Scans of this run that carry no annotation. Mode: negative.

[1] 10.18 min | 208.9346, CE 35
{"productMz": [41.9982,59.0136,68.9955,112.9854,154.9476], "intensity": [21.4,70.2,100.0,59.8,33.4]}

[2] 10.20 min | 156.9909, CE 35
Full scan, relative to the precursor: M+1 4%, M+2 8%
{"productMz": [59.0135,96.9760,112.9221], "intensity": [100.0,1.7,8.4]}

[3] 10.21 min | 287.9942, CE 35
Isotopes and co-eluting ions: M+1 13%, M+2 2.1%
{"productMz": [59.0136,143.9516,203.9726,227.9726], "intensity": [100.0,4.0,3.4,1.9]}

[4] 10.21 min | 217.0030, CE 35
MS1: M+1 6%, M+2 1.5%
{"productMz": [59.0136,119.0168,132.9817,174.9920,217.0024], "intensity": [100.0,1.4,1.9,6.6,1.9]}

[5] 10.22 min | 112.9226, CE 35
{"productMz": [40.0189,41.0030,68.9955], "intensity": [1.2,1.1,100.0]}

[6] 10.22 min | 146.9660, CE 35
{"productMz": [59.0135,61.9881], "intensity": [1.0,100.0]}

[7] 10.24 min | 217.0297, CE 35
{"productMz": [59.0136,132.9816,174.9921], "intensity": [100.0,2.0,7.5]}

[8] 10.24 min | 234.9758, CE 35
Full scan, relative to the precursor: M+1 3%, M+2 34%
{"productMz": [45.9931,59.0135,61.9881], "intensity": [1.3,5.3,100.0]}

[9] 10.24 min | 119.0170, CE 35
{"productMz": [59.0136], "intensity": [100.0]}

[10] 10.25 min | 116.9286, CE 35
{"productMz": [59.0136,71.0500,73.0292,75.0085,78.9655,98.9716,99.9255,116.9282], "intensity": [10.4,1.0,3.6,4.5,1.4,1.1,100.0,55.0]}

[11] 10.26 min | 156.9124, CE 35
{"productMz": [59.0136,96.9760,112.9222], "intensity": [100.0,2.0,9.9]}

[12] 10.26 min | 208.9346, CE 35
{"productMz": [41.9983,59.0136,59.0152,68.9955,112.9853,154.9468], "intensity": [15.4,48.7,13.0,100.0,40.4,14.5]}

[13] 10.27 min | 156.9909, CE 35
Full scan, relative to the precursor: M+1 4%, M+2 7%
{"productMz": [59.0136,96.9760,112.9222], "intensity": [100.0,2.4,11.1]}

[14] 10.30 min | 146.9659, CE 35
{"productMz": [59.0135,61.9881], "intensity": [1.3,100.0]}

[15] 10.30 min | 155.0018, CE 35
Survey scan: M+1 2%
{"productMz": [59.0136,76.9698], "intensity": [100.0,1.5]}

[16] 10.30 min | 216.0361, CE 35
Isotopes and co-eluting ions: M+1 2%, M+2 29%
{"productMz": [59.0136,61.9882,90.0276,151.1317], "intensity": [100.0,34.9,14.3,17.2]}

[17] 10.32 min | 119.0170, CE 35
{"productMz": [59.0136], "intensity": [100.0]}

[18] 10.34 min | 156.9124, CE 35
{"productMz": [59.0136,96.9760,112.9222], "intensity": [100.0,3.0,12.8]}

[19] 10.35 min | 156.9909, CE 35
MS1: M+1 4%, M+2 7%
{"productMz": [59.0136,96.9760,112.9221], "intensity": [100.0,2.8,12.1]}

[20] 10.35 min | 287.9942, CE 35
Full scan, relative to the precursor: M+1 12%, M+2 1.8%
{"productMz": [59.0136,143.9517,161.9624,203.9727,227.9726], "intensity": [100.0,4.0,1.1,3.7,2.4]}

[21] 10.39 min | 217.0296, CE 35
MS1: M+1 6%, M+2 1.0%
{"productMz": [59.0136,132.9815,174.9922], "intensity": [100.0,1.7,6.9]}

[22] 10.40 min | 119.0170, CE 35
{"productMz": [59.0136], "intensity": [100.0]}

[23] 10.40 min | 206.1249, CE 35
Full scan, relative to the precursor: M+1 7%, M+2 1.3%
{"productMz": [59.0136,124.1216], "intensity": [8.9,100.0]}

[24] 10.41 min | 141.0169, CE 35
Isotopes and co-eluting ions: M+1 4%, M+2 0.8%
{"productMz": [59.0136], "intensity": [100.0]}

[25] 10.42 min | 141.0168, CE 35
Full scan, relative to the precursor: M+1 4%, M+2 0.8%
{"productMz": [59.0136,60.0169], "intensity": [92.2,100.0]}

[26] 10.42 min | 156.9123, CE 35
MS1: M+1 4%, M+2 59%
{"productMz": [59.0136,75.0085,112.9222], "intensity": [100.0,11.9,36.9]}

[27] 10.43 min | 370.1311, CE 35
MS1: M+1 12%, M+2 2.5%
{"productMz": [59.0135,124.1216,125.1250,141.0166,206.1246], "intensity": [13.4,100.0,1.9,8.5,36.5]}

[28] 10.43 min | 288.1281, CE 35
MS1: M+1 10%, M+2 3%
{"productMz": [59.0136,124.1216,141.0166,206.1247], "intensity": [18.5,100.0,2.9,11.7]}

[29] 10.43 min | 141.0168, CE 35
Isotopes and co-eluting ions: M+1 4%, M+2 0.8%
{"productMz": [59.0136,60.0169,61.0178], "intensity": [95.4,10.0,100.0]}

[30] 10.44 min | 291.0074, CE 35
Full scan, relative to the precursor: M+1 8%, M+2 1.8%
{"productMz": [59.0136,127.0009,141.0166], "intensity": [100.0,78.0,35.4]}

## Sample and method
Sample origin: Homo sapiens
Mass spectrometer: Thermo Orbitrap Fusion Lumos Tribrid
Preparation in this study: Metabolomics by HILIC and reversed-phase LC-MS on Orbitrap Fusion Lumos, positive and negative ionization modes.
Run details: health: leukemia, short-term responder to CD19 CAR T therapy; treatment: rapamycin (mTOR inhibitor); method: HILIC negative mode; material: CAR-T cells; outcome: Short term responders
Dataset: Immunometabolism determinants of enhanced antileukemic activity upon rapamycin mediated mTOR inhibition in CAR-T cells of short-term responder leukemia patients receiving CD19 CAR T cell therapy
